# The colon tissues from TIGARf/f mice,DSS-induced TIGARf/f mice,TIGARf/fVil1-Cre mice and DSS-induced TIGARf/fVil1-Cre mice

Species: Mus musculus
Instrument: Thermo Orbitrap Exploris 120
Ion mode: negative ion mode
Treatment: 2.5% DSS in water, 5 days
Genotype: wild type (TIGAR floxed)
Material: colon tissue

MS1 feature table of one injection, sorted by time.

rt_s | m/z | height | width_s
176 | 142.9297 | 1.3e5 | 7
177 | 890.5910 | 4.8e5 | 3
177 | 219.9559 | 4.5e5 | 67
177 | 892.6062 | 5.7e5 | 4
177 | 792.5305 | 4.0e5 | 12
177 | 117.0193 | 2.9e5 | 16
177 | 875.5914 | 1.3e5 | 3
177 | 112.9856 | 5.2e5 | 25
177 | 852.6116 | 2.7e5 | 4
177 | 199.9099 | 2.4e5 | 37
177 | 190.9859 | 2.2e5 | 73
177 | 174.0596 | 1.7e5 | 6
177 | 786.5081 | 1.4e5 | 11
177 | 872.5687 | 1.3e5 | 3
177 | 888.5762 | 4.8e5 | 3
177 | 850.5961 | 2.3e5 | 3
178 | 747.5164 | 4.3e5 | 12
178 | 132.8679 | 3.7e5 | 17
178 | 950.6093 | 2.6e5 | 5
178 | 871.5796 | 2.4e5 | 5
178 | 849.5751 | 2.6e5 | 4
178 | 569.3334 | 2.5e5 | 7
179 | 86.0247 | 4.9e5 | 13
179 | 869.5625 | 3.3e5 | 4
179 | 948.5936 | 2.2e5 | 3
179 | 847.5598 | 5.4e5 | 3
179 | 851.5950 | 2.4e5 | 5
179 | 160.0405 | 1.4e5 | 7
179 | 96.0648 | 1.3e5 | 3
179 | 163.0401 | 3.8e5 | 12
179 | 220.9205 | 1.9e5 | 46
179 | 867.5484 | 5.7e5 | 3
179 | 946.5788 | 4.4e5 | 3
179 | 842.5381 | 2.1e5 | 4
179 | 217.0166 | 1.3e5 | 10
180 | 392.2883 | 6.4e5 | 8
180 | 722.5128 | 5.9e5 | 12
180 | 788.5415 | 2.5e5 | 4
180 | 517.3329 | 2.5e5 | 8
180 | 826.5984 | 2.5e5 | 5
180 | 862.5597 | 2.1e5 | 3
180 | 870.6147 | 2.1e5 | 7
180 | 872.5831 | 1.6e5 | 3
180 | 216.9892 | 1.3e5 | 70
180 | 762.5067 | 5.3e5 | 10
180 | 91.0553 | 3.9e5 | 14
180 | 531.2547 | 1.7e5 | 9
180 | 452.3319 | 1.3e5 | 8
180 | 218.9222 | 3.6e5 | 43
180 | 841.5346 | 1.9e5 | 5
180 | 537.3409 | 1.7e5 | 4
181 | 572.3122 | 3.8e5 | 9
181 | 925.5513 | 2.4e5 | 3
181 | 898.5322 | 1.8e5 | 4
181 | 533.2529 | 1.6e5 | 9
181 | 611.2753 | 1.5e5 | 9
181 | 998.5645 | 1.4e5 | 4
181 | 569.2649 | 1.4e5 | 8
181 | 922.5791 | 8.6e5 | 3
181 | 823.5607 | 8.5e5 | 3
181 | 816.5305 | 6.7e5 | 3
181 | 451.3282 | 4.5e5 | 9
181 | 202.0263 | 3.5e5 | 100
181 | 763.5103 | 3.1e5 | 9
181 | 93.3982 | 2.5e5 | 3
181 | 93.5096 | 1.4e5 | 3
181 | 197.8080 | 1.4e5 | 11
181 | 144.0316 | 2.8e5 | 5
181 | 188.0346 | 2.3e5 | 5
181 | 565.3219 | 1.6e5 | 8
181 | 928.5261 | 1.4e5 | 5
181 | 838.5600 | 5.6e5 | 3
181 | 1004.5819 | 1.4e5 | 3
182 | 86.0247 | 5.6e5 | 12
182 | 368.2412 | 2.7e5 | 7
182 | 181.9613 | 1.5e5 | 52
182 | 483.0909 | 1.4e5 | 3
182 | 216.9251 | 4.4e5 | 48
182 | 215.0020 | 2.1e5 | 9
182 | 158.0611 | 1.5e5 | 11
182 | 474.2914 | 1.3e5 | 7
183 | 766.5402 | 2.0e5 | 8
183 | 476.2620 | 1.4e5 | 7
183 | 89.0244 | 9.9e5 | 5
183 | 174.9925 | 5.3e5 | 85
183 | 788.5219 | 2.3e5 | 4
183 | 427.2617 | 2.1e5 | 7
183 | 845.5632 | 5.6e5 | 4
183 | 220.9959 | 4.3e5 | 72
183 | 473.2884 | 3.6e5 | 8
183 | 764.5176 | 2.0e5 | 11
183 | 148.0404 | 1.5e5 | 23
183 | 149.9867 | 1.3e5 | 6
183 | 176.9975 | 1.5e5 | 6
184 | 924.5934 | 3.2e5 | 4
184 | 217.9605 | 1.1e6 | 66
184 | 825.5756 | 4.0e5 | 3
184 | 812.5446 | 2.0e5 | 3
184 | 217.0166 | 1.3e5 | 3
184 | 119.9470 | 6.4e5 | 5
184 | 201.9067 | 2.3e5 | 43
185 | 844.6037 | 7.0e5 | 4
185 | 202.9874 | 2.2e5 | 70
185 | 214.0332 | 1.8e5 | 10
185 | 142.0874 | 1.5e5 | 8
185 | 211.9292 | 4.9e5 | 50
185 | 214.9037 | 1.4e5 | 41
185 | 772.5279 | 4.6e5 | 3
186 | 202.0181 | 1.6e5 | 5
186 | 797.5453 | 1.4e5 | 4
186 | 770.5127 | 2.7e5 | 3
186 | 901.5506 | 1.7e5 | 3
186 | 228.0281 | 1.3e5 | 12
187 | 819.5497 | 9.9e5 | 3
187 | 814.5602 | 8.2e5 | 4
187 | 898.5792 | 6.1e5 | 3
187 | 792.5311 | 6.1e5 | 3
187 | 415.1142 | 1.7e5 | 6
187 | 790.5150 | 1.3e5 | 3
187 | 799.5607 | 7.4e5 | 3
187 | 112.0404 | 1.8e5 | 5
187 | 874.5332 | 1.7e5 | 3
187 | 90.7315 | 1.7e5 | 3
187 | 310.9665 | 1.6e5 | 8
187 | 119.0350 | 1.3e5 | 23
187 | 309.0689 | 3.2e5 | 3
187 | 177.8623 | 1.5e5 | 21
187 | 180.0163 | 1.4e5 | 4
187 | 748.5270 | 4.9e5 | 3
187 | 793.5349 | 3.4e5 | 5
187 | 211.0589 | 1.6e5 | 12
188 | 192.8807 | 1.4e5 | 37
188 | 746.5131 | 1.1e6 | 3
188 | 738.5079 | 2.8e5 | 8
188 | 213.9263 | 1.7e5 | 46
189 | 790.5607 | 5.8e5 | 3
189 | 788.5461 | 3.7e5 | 3
189 | 167.8370 | 1.9e5 | 22
189 | 194.8777 | 1.5e5 | 38
190 | 722.5128 | 8.7e5 | 3
190 | 159.1027 | 2.1e5 | 7
190 | 359.0142 | 2.1e5 | 59
190 | 194.9557 | 3.0e5 | 37
190 | 219.0074 | 2.4e5 | 71
191 | 119.9470 | 7.9e5 | 5
191 | 92.9280 | 2.5e5 | 26
191 | 203.0231 | 4.5e5 | 98
191 | 212.9274 | 2.1e5 | 42
191 | 149.0244 | 2.3e5 | 11
191 | 279.0188 | 1.3e5 | 3
192 | 788.5222 | 3.5e5 | 2
192 | 203.0329 | 1.4e5 | 4
192 | 116.9725 | 4.9e5 | 27
192 | 374.9917 | 4.8e5 | 67
192 | 85.0043 | 1.1e6 | 2
192 | 786.5074 | 1.5e5 | 3
193 | 764.5181 | 3.1e5 | 3
193 | 199.0224 | 1.5e5 | 3
193 | 117.0192 | 2.4e5 | 4
193 | 766.5391 | 2.1e5 | 3
193 | 94.9251 | 1.8e5 | 15
193 | 206.0129 | 1.6e5 | 3
194 | 762.5076 | 7.4e5 | 3
194 | 122.9758 | 4.7e5 | 5
194 | 213.9058 | 1.5e5 | 28
194 | 143.9915 | 9.6e5 | 44
194 | 121.9441 | 3.5e5 | 22
194 | 176.9811 | 1.9e5 | 30
194 | 170.8874 | 1.9e5 | 31
194 | 201.9971 | 1.5e5 | 3
194 | 275.0086 | 1.5e5 | 3
194 | 162.8425 | 1.4e5 | 13
194 | 180.0339 | 1.5e5 | 3
194 | 218.8765 | 8.6e5 | 36
195 | 220.8730 | 2.8e5 | 28
195 | 231.9436 | 2.2e5 | 12
195 | 456.9950 | 1.6e5 | 26
195 | 118.9696 | 1.6e5 | 19
195 | 192.9588 | 9.4e5 | 36
195 | 222.9522 | 7.5e5 | 40
195 | 210.9309 | 3.3e5 | 29
195 | 738.5080 | 3.1e5 | 2
195 | 198.9081 | 2.3e5 | 9
195 | 119.9470 | 9.0e5 | 5
195 | 195.9334 | 4.3e5 | 17
195 | 383.9832 | 1.5e5 | 15
195 | 377.9664 | 1.4e5 | 13
196 | 301.9807 | 3.0e5 | 26
196 | 476.2782 | 2.2e5 | 9
196 | 204.0000 | 2.7e5 | 23
196 | 206.9746 | 2.2e5 | 22
197 | 80.9651 | 6.6e5 | 1
197 | 173.8821 | 2.8e5 | 9
197 | 79.9574 | 2.8e5 | 1
197 | 190.8593 | 8.6e5 | 28
197 | 211.9467 | 7.4e5 | 28
197 | 201.8478 | 4.4e5 | 28
197 | 409.0275 | 1.4e5 | 3
198 | 220.9769 | 1.1e6 | 3
198 | 217.8782 | 7.0e5 | 17
